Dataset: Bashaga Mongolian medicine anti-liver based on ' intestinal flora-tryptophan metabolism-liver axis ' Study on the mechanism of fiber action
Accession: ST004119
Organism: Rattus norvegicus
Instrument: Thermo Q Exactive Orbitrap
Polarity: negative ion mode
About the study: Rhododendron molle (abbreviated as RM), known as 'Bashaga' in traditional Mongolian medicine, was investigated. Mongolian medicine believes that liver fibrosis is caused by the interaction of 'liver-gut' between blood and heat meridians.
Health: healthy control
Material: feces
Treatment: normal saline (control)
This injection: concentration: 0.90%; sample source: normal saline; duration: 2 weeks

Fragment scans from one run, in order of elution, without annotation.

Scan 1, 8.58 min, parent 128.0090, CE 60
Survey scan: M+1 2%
{"mz_array": [61.542, 92.243, 92.341, 103.850], "intensity_array": [74, 82, 100, 76]}

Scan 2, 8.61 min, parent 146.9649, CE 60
{"mz_array": [58.957, 61.987, 87.924], "intensity_array": [3, 100, 5]}

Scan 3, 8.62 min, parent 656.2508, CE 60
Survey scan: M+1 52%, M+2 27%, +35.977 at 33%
{"mz_array": [95.076, 95.098, 220.996, 270.844, 366.432, 503.184, 643.615], "intensity_array": [83, 83, 98, 92, 100, 96, 89]}

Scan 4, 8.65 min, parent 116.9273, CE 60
{"mz_array": [99.924, 100.925, 116.927], "intensity_array": [100, 11, 13]}

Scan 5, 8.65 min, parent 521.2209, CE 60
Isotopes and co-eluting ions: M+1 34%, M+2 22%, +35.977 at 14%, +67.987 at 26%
{"mz_array": [61.983, 84.019, 99.924, 115.919, 116.927, 409.404], "intensity_array": [55, 62, 100, 89, 78, 69]}

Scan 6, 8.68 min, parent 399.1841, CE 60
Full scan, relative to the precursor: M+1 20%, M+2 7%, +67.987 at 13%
{"mz_array": [50.078, 99.925, 116.927, 128.098, 213.267, 256.029], "intensity_array": [12, 100, 87, 13, 14, 15]}

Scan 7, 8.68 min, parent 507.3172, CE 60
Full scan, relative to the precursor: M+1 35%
{"mz_array": [61.987, 91.099, 96.958, 108.093, 168.990, 277.841, 315.097], "intensity_array": [63, 55, 100, 54, 59, 63, 72]}

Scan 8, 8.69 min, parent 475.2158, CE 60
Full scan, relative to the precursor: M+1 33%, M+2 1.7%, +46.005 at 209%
{"mz_array": [84.076, 99.924, 115.919, 116.927, 178.032, 193.240, 298.233, 454.252], "intensity_array": [4, 100, 7, 99, 5, 4, 5, 4]}

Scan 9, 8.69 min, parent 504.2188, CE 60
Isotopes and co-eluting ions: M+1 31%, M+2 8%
{"mz_array": [51.034, 60.010, 61.987, 66.944, 99.924, 216.996, 250.168, 334.933, 375.240], "intensity_array": [17, 17, 41, 19, 100, 22, 20, 22, 22]}

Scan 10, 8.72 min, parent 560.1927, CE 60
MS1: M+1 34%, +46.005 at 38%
{"mz_array": [99.924, 104.025, 116.928, 127.835, 260.813, 274.873, 387.849, 438.769, 520.958], "intensity_array": [43, 20, 100, 24, 24, 20, 22, 23, 30]}

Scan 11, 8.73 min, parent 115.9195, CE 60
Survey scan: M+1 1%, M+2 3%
{"mz_array": [99.925, 100.925, 115.920], "intensity_array": [100, 4, 11]}

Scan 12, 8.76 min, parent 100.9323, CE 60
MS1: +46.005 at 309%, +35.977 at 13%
{"mz_array": [99.925, 100.925, 100.932, 100.960], "intensity_array": [100, 9, 5, 2]}
